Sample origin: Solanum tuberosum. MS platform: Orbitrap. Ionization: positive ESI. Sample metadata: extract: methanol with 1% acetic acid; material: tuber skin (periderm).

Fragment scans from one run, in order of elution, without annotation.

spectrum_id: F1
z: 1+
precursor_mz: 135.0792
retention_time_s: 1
peaks:
  68.0378: 0.012
  81.0454: 0.010
  83.0246: 0.030
  84.0325: 0.122
  93.0453: 1.000
  94.0531: 0.804
  95.0610: 0.016
  107.0495: 0.013
  107.0862: 0.011
  109.0401: 0.011
  135.0792: 0.617

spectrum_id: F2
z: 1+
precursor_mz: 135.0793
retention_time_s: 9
peaks:
  67.0425: 0.011
  68.0378: 0.020
  81.0455: 0.011
  83.0247: 0.035
  84.0325: 0.121
  93.0453: 1.000
  94.0531: 0.808
  95.0608: 0.013
  107.0497: 0.012
  109.0400: 0.011
  135.0792: 0.590

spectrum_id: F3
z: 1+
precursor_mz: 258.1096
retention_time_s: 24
peaks:
  60.0815: 0.045
  84.0448: 0.031
  84.0813: 0.100
  86.0969: 0.118
  97.0289: 0.021
  98.9844: 0.018
  104.1072: 1.000
  111.0440: 0.021
  124.9998: 0.168
  129.1021: 0.214
  130.0497: 0.016
  131.1399: 0.011
  184.0730: 0.093
  258.1095: 0.204

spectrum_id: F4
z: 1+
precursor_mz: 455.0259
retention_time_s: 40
peaks:
  89.0390: 0.031
  117.0337: 0.024
  135.0440: 0.125
  145.0282: 0.112
  163.0387: 1.000
  164.0420: 0.074
  234.9684: 0.132
  252.9787: 0.296
  276.9768: 0.062
  302.9941: 0.049
  326.9934: 0.042
  330.9892: 0.053
  337.0904: 0.022
  345.0055: 0.026
  363.0132: 0.061
  373.0001: 0.037
  391.0114: 0.031
  409.0203: 0.329

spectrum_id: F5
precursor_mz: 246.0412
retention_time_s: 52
peaks:
  89.0392: 0.060
  90.9484: 0.021
  113.9639: 0.058
  117.0338: 0.052
  131.9751: 0.023
  132.9585: 0.024
  135.0445: 0.133
  144.9582: 0.029
  145.0286: 0.117
  153.9953: 0.022
  158.9744: 0.043
  163.0391: 1.000
  164.0425: 0.034
  181.0496: 0.049
  182.0232: 0.023
  200.9844: 0.085
  218.9935: 0.036
  228.9791: 0.042

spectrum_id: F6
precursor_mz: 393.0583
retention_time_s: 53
peaks:
  72.0815: 0.035
  95.1097: 0.017
  100.1126: 1.000
  101.1158: 0.321
  126.1279: 0.049
  145.0285: 0.198
  146.0320: 0.136
  150.0912: 0.018
  163.0386: 0.051
  177.0547: 0.562
  178.0581: 0.420
  216.1220: 0.017
  216.2443: 0.033
  217.2467: 0.033
  309.1797: 0.023
  393.0587: 0.170

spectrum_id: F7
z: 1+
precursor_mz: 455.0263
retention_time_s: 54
peaks:
  89.0392: 0.031
  91.9688: 0.029
  117.0334: 0.032
  135.0440: 0.107
  145.0287: 0.116
  163.0390: 1.000
  164.0423: 0.056
  234.9678: 0.103
  252.9794: 0.266
  276.9766: 0.031
  302.9944: 0.063
  317.0842: 0.035
  330.9902: 0.059
  335.0961: 0.054
  337.0910: 0.034
  363.0153: 0.047
  391.0109: 0.037
  409.0203: 0.253

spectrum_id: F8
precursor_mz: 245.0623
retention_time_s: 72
peaks:
  86.0970: 1.000
  94.9806: 0.042
  143.0013: 0.078
  145.0284: 0.301
  172.8570: 0.045
  177.0545: 0.644
  185.0115: 0.109
  199.1972: 0.042
  203.0218: 0.065
  231.0178: 0.128

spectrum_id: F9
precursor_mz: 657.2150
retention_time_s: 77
peaks:
  76.8733: 0.064
  137.9629: 0.069
  205.0469: 0.886
  231.8844: 0.075
  345.8808: 0.068
  627.2009: 0.101
  657.2144: 1.000

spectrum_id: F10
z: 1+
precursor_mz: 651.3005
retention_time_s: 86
peaks:
  76.0275: 0.026
  108.0425: 0.048
  122.0580: 0.076
  327.1306: 0.050
  329.1467: 0.424
  369.1430: 0.045
  391.6883: 0.032
  499.2537: 0.108
  651.3004: 1.000

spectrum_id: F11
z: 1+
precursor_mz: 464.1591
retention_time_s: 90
peaks:
  103.0547: 0.107
  131.0493: 1.000
  163.0754: 0.496

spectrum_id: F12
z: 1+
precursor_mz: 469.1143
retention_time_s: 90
peaks:
  74.0972: 0.028
  103.0549: 0.111
  131.0493: 0.813
  140.0682: 0.526
  144.9929: 0.073
  163.0753: 0.161
  185.0420: 0.152
  185.0577: 0.453
  201.0366: 0.017
  307.0451: 0.487
  314.1418: 0.018
  356.3069: 0.019
  367.7959: 0.018
  401.4782: 0.021
  405.4650: 0.019
  469.1143: 1.000

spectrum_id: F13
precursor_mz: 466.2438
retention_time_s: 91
peaks:
  103.0547: 0.145
  104.0579: 0.032
  131.0493: 1.000
  132.0527: 0.154
  133.0556: 0.063
  163.0752: 0.479
  164.0788: 0.102
  165.0806: 0.045
  249.1121: 0.137
  270.1204: 0.021
  458.1673: 0.025

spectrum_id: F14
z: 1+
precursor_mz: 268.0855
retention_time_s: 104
peaks:
  56.9656: 0.062
  171.0329: 0.078
  189.0431: 0.178
  209.0489: 0.054
  227.0589: 0.442
  245.0696: 1.000
  263.0801: 0.629

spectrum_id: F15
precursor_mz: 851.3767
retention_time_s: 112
peaks:
  114.9291: 0.117
  145.9498: 0.106
  243.7936: 0.108
  315.6693: 0.112
  368.7139: 0.101
  374.3120: 0.099
  416.4799: 0.104
  689.3229: 0.454
  705.4304: 0.162
  760.5644: 0.125
  851.3655: 1.000

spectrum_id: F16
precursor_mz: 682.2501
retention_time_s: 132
peaks:
  85.0288: 0.148
  112.0571: 0.059
  137.0597: 0.393
  201.0546: 0.380
  277.0846: 0.192
  290.0586: 0.143
  305.0806: 0.657
  307.0948: 0.097
  325.1068: 0.283
  337.1067: 1.000
  339.0898: 0.072
  355.1181: 0.683
  418.9865: 0.074
  508.8371: 0.071

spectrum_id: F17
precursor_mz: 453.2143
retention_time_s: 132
peaks:
  98.0970: 0.067
  144.9582: 0.144
  161.9612: 0.059
  162.9688: 0.145
  185.9617: 0.058
  187.9762: 0.059
  199.9767: 0.078
  200.9841: 0.061
  211.9771: 0.051
  217.9869: 0.092
  241.9868: 0.044
  287.9931: 0.076
  290.0062: 0.052
  362.0292: 0.047
  380.3299: 0.042
  398.3420: 1.000
  398.3942: 0.051
  399.3448: 0.220

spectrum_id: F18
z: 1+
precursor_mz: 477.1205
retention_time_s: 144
peaks:
  69.0304: 0.034
  111.8700: 0.035
  133.0649: 0.049
  135.0804: 0.146
  173.0954: 0.044
  207.0098: 0.060
  263.0363: 0.065
  283.0422: 0.041
  346.0087: 0.041
  357.0784: 0.226
  365.4319: 0.043
  398.3439: 0.088
  399.1149: 0.040
  431.1148: 1.000
  477.1236: 0.049

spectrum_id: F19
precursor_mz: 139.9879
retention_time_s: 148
peaks:
  56.9657: 0.049
  57.9357: 0.031
  70.9427: 0.013
  74.0972: 1.000
  80.9955: 0.012
  82.0634: 0.012
  98.9846: 0.019
  111.9686: 0.014
  114.0893: 0.141
  116.9722: 0.206
  129.9792: 0.021

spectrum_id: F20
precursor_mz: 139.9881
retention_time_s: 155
peaks:
  56.9658: 0.054
  57.9357: 0.033
  74.0973: 1.000
  98.9846: 0.017
  111.9687: 0.013
  114.0894: 0.130
  116.9723: 0.230
  129.9793: 0.022
  139.9875: 0.011

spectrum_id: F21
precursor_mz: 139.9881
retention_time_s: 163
peaks:
  56.9657: 0.050
  57.9357: 0.046
  74.0972: 1.000
  98.9851: 0.015
  114.0892: 0.145
  116.9722: 0.201
  129.9787: 0.022
  139.9877: 0.011

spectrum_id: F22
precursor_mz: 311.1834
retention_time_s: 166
peaks:
  67.0551: 0.068
  95.0862: 0.079
  97.1017: 0.054
  133.1016: 0.066
  311.1831: 1.000

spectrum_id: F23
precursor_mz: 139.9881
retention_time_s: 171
peaks:
  56.9657: 0.044
  57.9357: 0.039
  74.0973: 1.000
  82.0632: 0.011
  98.9847: 0.022
  114.0893: 0.136
  116.9723: 0.244
  129.9796: 0.011
  139.9881: 0.011

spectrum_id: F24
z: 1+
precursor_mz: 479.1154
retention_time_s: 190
peaks:
  131.0020: 0.041
  149.0116: 0.041
  225.0437: 0.074
  250.2469: 0.036
  297.3118: 0.028
  341.1060: 0.255
  359.1174: 0.031
  367.1216: 0.028
  397.1319: 0.325
  433.1093: 0.097
  479.1161: 1.000

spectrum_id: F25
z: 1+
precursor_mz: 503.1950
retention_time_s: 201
peaks:
  56.9657: 0.040
  112.9909: 0.029
  129.9939: 0.037
  131.0016: 0.107
  148.0042: 0.087
  149.0123: 0.146
  191.0598: 0.048
  207.0319: 0.034
  225.0424: 0.113
  243.0531: 0.036
  285.0797: 0.033
  303.0898: 0.068
  340.0992: 0.043
  341.1063: 0.200
  383.1558: 0.127
  415.1434: 0.049
  457.1892: 1.000
  503.1927: 0.101

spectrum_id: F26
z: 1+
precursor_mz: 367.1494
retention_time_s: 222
peaks:
  52.9827: 0.016
  181.9010: 0.017
  255.1694: 0.023
  293.8994: 0.021
  312.7900: 0.021
  331.1696: 0.031
  343.8809: 0.034
  367.1493: 1.000

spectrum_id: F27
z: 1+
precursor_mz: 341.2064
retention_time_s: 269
peaks:
  52.9024: 0.033
  62.9826: 0.106
  119.0232: 0.039
  190.8717: 0.042
  265.9433: 0.044
  308.3573: 0.044
  323.1961: 0.126
  341.2062: 1.000

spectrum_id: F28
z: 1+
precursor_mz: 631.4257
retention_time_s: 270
peaks:
  56.9659: 0.031
  279.8941: 0.016
  317.1792: 0.284
  333.1729: 0.018
  335.1902: 1.000
  353.2012: 0.299
  358.2073: 0.035
  376.2173: 0.019
  576.7504: 0.016
  595.4062: 0.172
  613.4150: 0.043

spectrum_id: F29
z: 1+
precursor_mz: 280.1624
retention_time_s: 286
peaks:
  57.0707: 0.136
  58.0741: 0.058
  149.0235: 1.000
  150.0268: 0.891

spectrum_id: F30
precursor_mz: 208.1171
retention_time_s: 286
peaks:
  56.9657: 0.032
  84.9604: 1.000
  102.9707: 0.281
  120.9811: 0.191
  125.9864: 0.061
  138.9915: 0.039
  143.9969: 0.402
  162.0074: 0.104
  167.0128: 0.023

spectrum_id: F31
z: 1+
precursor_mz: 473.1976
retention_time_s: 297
peaks:
  69.0578: 0.028
  82.0388: 0.034
  90.9726: 0.032
  154.9418: 0.090
  172.9526: 0.285
  190.9629: 0.177
  210.9690: 0.102
  228.9788: 0.177
  319.1943: 0.078
  337.2066: 0.182
  417.1690: 0.041
  455.1852: 0.127
  473.1986: 1.000

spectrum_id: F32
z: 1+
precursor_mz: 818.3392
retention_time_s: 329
peaks:
  57.0345: 0.333
  67.0070: 0.033
  76.9166: 0.033
  131.0341: 1.000
  135.0803: 0.073
  163.9106: 0.034
  173.0966: 0.157
  219.1027: 0.051
  260.1475: 0.036
  265.1072: 0.296
  336.8089: 0.043
  546.3848: 0.039
  577.2407: 0.088
  818.3369: 0.125

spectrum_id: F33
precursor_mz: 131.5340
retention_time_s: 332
peaks:
  57.9358: 0.021
  62.9301: 0.015
  78.9995: 0.024
  86.0973: 0.035
  88.0051: 0.663
  97.0103: 1.000
  100.0150: 0.024
  106.0155: 0.115
  111.0208: 0.029
  115.9647: 0.225
  116.9725: 0.092
  121.9666: 0.013

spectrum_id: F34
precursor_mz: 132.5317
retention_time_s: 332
peaks:
  59.9312: 0.028
  62.9301: 0.014
  79.9975: 0.032
  86.0972: 0.054
  88.0052: 0.073
  88.0223: 0.031
  89.0028: 0.725
  97.0104: 0.100
  98.0080: 1.000
  100.0146: 0.033
  101.0121: 0.025
  107.0133: 0.110
  109.0197: 0.015
  112.0184: 0.022
  115.9647: 0.024
  117.9602: 0.235
  118.9680: 0.080

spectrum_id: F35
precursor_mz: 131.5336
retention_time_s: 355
peaks:
  57.9357: 0.017
  62.9299: 0.011
  78.9993: 0.024
  86.0971: 0.029
  88.0048: 0.646
  97.0100: 1.000
  100.0149: 0.018
  106.0152: 0.115
  111.0205: 0.025
  115.9643: 0.214
  116.9722: 0.078

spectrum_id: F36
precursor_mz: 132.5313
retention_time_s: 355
peaks:
  59.9311: 0.015
  79.9970: 0.025
  86.0969: 0.026
  88.0048: 0.069
  88.0223: 0.024
  89.0026: 0.725
  97.0101: 0.086
  98.0077: 1.000
  100.0149: 0.029
  101.0119: 0.036
  107.0129: 0.112
  109.0194: 0.012
  112.0182: 0.029
  115.9644: 0.029
  117.9598: 0.229
  118.9675: 0.077

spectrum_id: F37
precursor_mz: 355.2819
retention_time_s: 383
peaks:
  148.1301: 0.053
  204.8892: 0.064
  218.8687: 0.081
  220.8881: 0.059
  308.9003: 0.287
  331.9160: 0.146
  336.7481: 0.050
  355.2817: 1.000

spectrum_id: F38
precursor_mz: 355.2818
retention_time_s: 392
peaks:
  100.0646: 0.040
  122.9713: 0.049
  218.8683: 0.085
  308.9003: 0.153
  331.9158: 0.130
  333.2031: 0.048
  355.2818: 1.000

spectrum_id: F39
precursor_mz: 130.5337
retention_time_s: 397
peaks:
  57.0708: 0.013
  59.0614: 0.022
  72.0816: 0.039
  72.9379: 0.025
  74.0972: 0.015
  77.9995: 0.040
  84.0454: 0.018
  85.0768: 0.015
  86.0609: 0.012
  87.0048: 1.000
  89.9406: 0.012
  90.9484: 0.013
  96.0100: 0.212
  99.0141: 0.015
  100.0762: 0.011
  107.9512: 0.019
  108.9588: 0.011
  113.9642: 0.294

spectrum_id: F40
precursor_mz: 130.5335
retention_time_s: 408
peaks:
  57.0708: 0.020
  59.0613: 0.029
  72.0816: 0.048
  72.9379: 0.023
  74.0972: 0.018
  77.9992: 0.037
  84.0451: 0.018
  85.0767: 0.034
  87.0047: 1.000
  89.9407: 0.028
  90.9483: 0.018
  96.0098: 0.222
  99.0138: 0.014
  100.0763: 0.021
  107.9510: 0.037
  110.0205: 0.014
  113.9640: 0.284
  121.9666: 0.016

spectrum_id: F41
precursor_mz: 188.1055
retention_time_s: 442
peaks:
  62.9298: 0.059
  64.9279: 0.070
  65.0267: 0.107
  106.0529: 0.623
  107.0607: 0.198
  121.9663: 0.188
  123.9644: 0.470
  123.9817: 0.286
  146.9802: 0.081
  146.9982: 0.152
  147.0664: 0.166
  147.0790: 0.503
  148.0867: 0.047
  161.0820: 0.065
  164.9911: 0.225
  165.0083: 1.000
  165.0768: 0.077
  188.1057: 0.066

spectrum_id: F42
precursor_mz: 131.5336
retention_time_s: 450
peaks:
  57.9358: 0.017
  62.9301: 0.161
  78.9996: 0.030
  85.0769: 0.115
  86.0973: 0.039
  88.0051: 0.856
  89.9408: 0.031
  91.0300: 0.129
  97.0103: 1.000
  100.0148: 0.023
  106.0155: 0.104
  107.9512: 0.076
  111.0210: 0.047
  111.0286: 0.022
  115.9647: 0.241
  116.9727: 0.087
  121.9667: 0.128
  128.9515: 0.016

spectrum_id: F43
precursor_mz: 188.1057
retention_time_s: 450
peaks:
  62.9300: 0.051
  64.9283: 0.077
  65.0270: 0.171
  66.0350: 0.038
  106.0533: 0.655
  107.0612: 0.217
  121.9668: 0.178
  123.9649: 0.256
  123.9825: 0.286
  146.9983: 0.170
  147.0670: 0.161
  147.0796: 0.497
  148.0875: 0.042
  161.0825: 0.045
  164.9920: 0.145
  165.0088: 1.000
  165.0773: 0.042
  188.1065: 0.043

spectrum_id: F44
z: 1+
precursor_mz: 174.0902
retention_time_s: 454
peaks:
  52.0190: 0.019
  59.9976: 0.007
  65.0268: 0.097
  68.0376: 0.022
  91.9701: 0.017
  92.0375: 0.651
  106.0529: 0.111
  107.0481: 0.019
  111.0556: 0.032
  132.0560: 0.034
  132.0816: 0.008
  133.0636: 0.556
  134.0716: 0.012
  147.0790: 0.107
  165.0088: 0.016
  174.0901: 1.000

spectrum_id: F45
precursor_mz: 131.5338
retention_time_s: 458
peaks:
  57.9357: 0.021
  62.9300: 0.083
  78.9995: 0.023
  85.0768: 0.075
  86.0971: 0.027
  88.0049: 0.612
  89.9406: 0.030
  91.0297: 0.235
  97.0101: 1.000
  100.0144: 0.022
  100.0218: 0.013
  106.0153: 0.137
  107.9509: 0.043
  111.0208: 0.039
  111.0284: 0.013
  115.9645: 0.218
  116.9724: 0.081
  121.9666: 0.078

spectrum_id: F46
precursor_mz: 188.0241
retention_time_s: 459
peaks:
  62.9299: 0.056
  64.9281: 0.054
  65.0269: 0.179
  66.0347: 0.045
  106.0531: 0.866
  107.0610: 0.248
  121.9666: 0.189
  123.9646: 0.206
  123.9821: 0.298
  146.9980: 0.138
  147.0667: 0.136
  147.0792: 0.581
  148.0743: 0.038
  161.0829: 0.037
  165.0085: 1.000
  165.0772: 0.051
  175.0040: 0.038
  188.0253: 0.039

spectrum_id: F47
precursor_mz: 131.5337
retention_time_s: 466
peaks:
  57.9357: 0.020
  62.9299: 0.074
  64.0191: 0.015
  78.9995: 0.028
  85.0767: 0.064
  86.0971: 0.017
  88.0049: 0.680
  89.9404: 0.022
  91.0297: 0.435
  97.0101: 1.000
  100.0144: 0.016
  106.0153: 0.129
  107.9509: 0.048
  111.0207: 0.037
  111.0282: 0.025
  115.9644: 0.208
  116.9724: 0.078
  121.9664: 0.070

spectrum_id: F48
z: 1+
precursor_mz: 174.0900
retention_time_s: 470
peaks:
  52.0190: 0.017
  65.0268: 0.094
  68.0375: 0.010
  92.0374: 0.648
  93.0453: 0.011
  106.0529: 0.109
  107.0480: 0.020
  110.0479: 0.010
  111.0556: 0.027
  132.0560: 0.031
  132.0802: 0.012
  133.0635: 0.536
  134.0710: 0.018
  147.0789: 0.088
  150.0660: 0.008
  159.0673: 0.014
  165.0084: 0.015
  174.0900: 1.000

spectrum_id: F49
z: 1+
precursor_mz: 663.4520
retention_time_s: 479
peaks:
  57.0707: 0.299
  147.1169: 0.029
  150.0014: 0.026
  251.0473: 0.057
  259.8941: 0.031
  327.0773: 0.481
  383.1395: 0.417
  439.2025: 0.461
  440.1262: 0.036
  495.2650: 1.000
  551.3278: 0.221
  607.3923: 0.361
  663.4540: 0.491

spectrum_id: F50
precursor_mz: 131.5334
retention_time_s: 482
peaks:
  57.9357: 0.024
  58.0662: 0.019
  62.9300: 0.062
  78.9997: 0.021
  85.0768: 0.077
  88.0050: 0.748
  91.0298: 0.716
  97.0102: 1.000
  106.0154: 0.102
  107.9511: 0.049
  111.0207: 0.043
  111.0284: 0.033
  111.9686: 0.025
  113.9640: 0.019
  115.9645: 0.239
  116.9724: 0.094
  121.9666: 0.053
  129.9794: 0.023

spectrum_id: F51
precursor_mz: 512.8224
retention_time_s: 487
peaks:
  60.0672: 0.027
  84.0351: 0.029
  89.0603: 1.000
  107.0702: 0.040
  133.0860: 0.385
  177.1118: 0.137
  285.0663: 0.034
  327.2006: 0.494
  328.2066: 0.031

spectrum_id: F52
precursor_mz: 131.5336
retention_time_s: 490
peaks:
  57.9357: 0.023
  62.9299: 0.063
  64.0189: 0.017
  78.9992: 0.025
  85.0767: 0.051
  88.0048: 0.653
  89.9405: 0.025
  91.0296: 0.642
  97.0100: 1.000
  100.0142: 0.019
  106.0152: 0.113
  107.9509: 0.046
  111.0205: 0.037
  111.0281: 0.017
  115.9643: 0.215
  116.9722: 0.089
  121.9662: 0.060
  128.9509: 0.017

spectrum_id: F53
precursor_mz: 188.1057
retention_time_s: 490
peaks:
  62.9298: 0.038
  64.9281: 0.050
  65.0269: 0.211
  66.0345: 0.049
  106.0530: 1.000
  107.0607: 0.372
  120.0558: 0.041
  121.9663: 0.147
  123.9646: 0.143
  123.9819: 0.242
  146.9978: 0.120
  147.0665: 0.157
  147.0791: 0.668
  148.0865: 0.045
  161.0822: 0.051
  164.9915: 0.100
  165.0083: 0.658
  188.1060: 0.043

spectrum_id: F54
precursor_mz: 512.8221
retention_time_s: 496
peaks:
  66.9911: 0.025
  89.0602: 1.000
  110.8562: 0.039
  120.1521: 0.032
  133.0860: 0.364
  177.1117: 0.091
  243.0879: 0.027
  327.2012: 0.472
  396.0008: 0.031
  495.3922: 0.041

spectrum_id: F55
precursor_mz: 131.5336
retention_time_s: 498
peaks:
  57.9356: 0.020
  62.9298: 0.052
  78.9992: 0.032
  85.0767: 0.041
  88.0047: 0.748
  89.9406: 0.019
  91.0295: 0.660
  97.0099: 1.000
  100.0142: 0.030
  106.0151: 0.109
  107.9508: 0.021
  111.0203: 0.027
  111.9684: 0.014
  113.9637: 0.018
  115.9642: 0.232
  116.9721: 0.089
  121.9661: 0.046
  128.9509: 0.015

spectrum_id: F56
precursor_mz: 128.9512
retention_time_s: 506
peaks:
  58.0660: 0.026
  63.0829: 0.013
  69.9348: 0.023
  70.0660: 0.019
  70.9425: 0.039
  77.0018: 0.042
  80.9928: 0.018
  83.0500: 0.016
  83.0861: 0.017
  85.0076: 0.271
  86.0071: 1.000
  94.0129: 0.058
  95.0124: 0.191
  106.9635: 0.018
  111.9688: 0.301
  112.1002: 0.291
  123.9661: 0.029

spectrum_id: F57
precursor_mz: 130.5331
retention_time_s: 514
peaks:
  71.9299: 0.030
  72.9377: 0.033
  77.9991: 0.042
  87.0044: 1.000
  89.9402: 0.021
  90.9480: 0.018
  96.0096: 0.154
  99.0140: 0.016
  107.9505: 0.026
  108.9583: 0.011
  113.9637: 0.261
  125.9608: 0.054

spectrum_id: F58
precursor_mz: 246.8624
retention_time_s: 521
peaks:
  53.8985: 0.043
  63.9594: 0.050
  74.9105: 0.052
  84.9603: 0.059
  122.0711: 0.050
  180.8885: 0.105
  198.9003: 0.080
  208.8837: 0.148
  219.0908: 1.000
  226.8935: 0.607
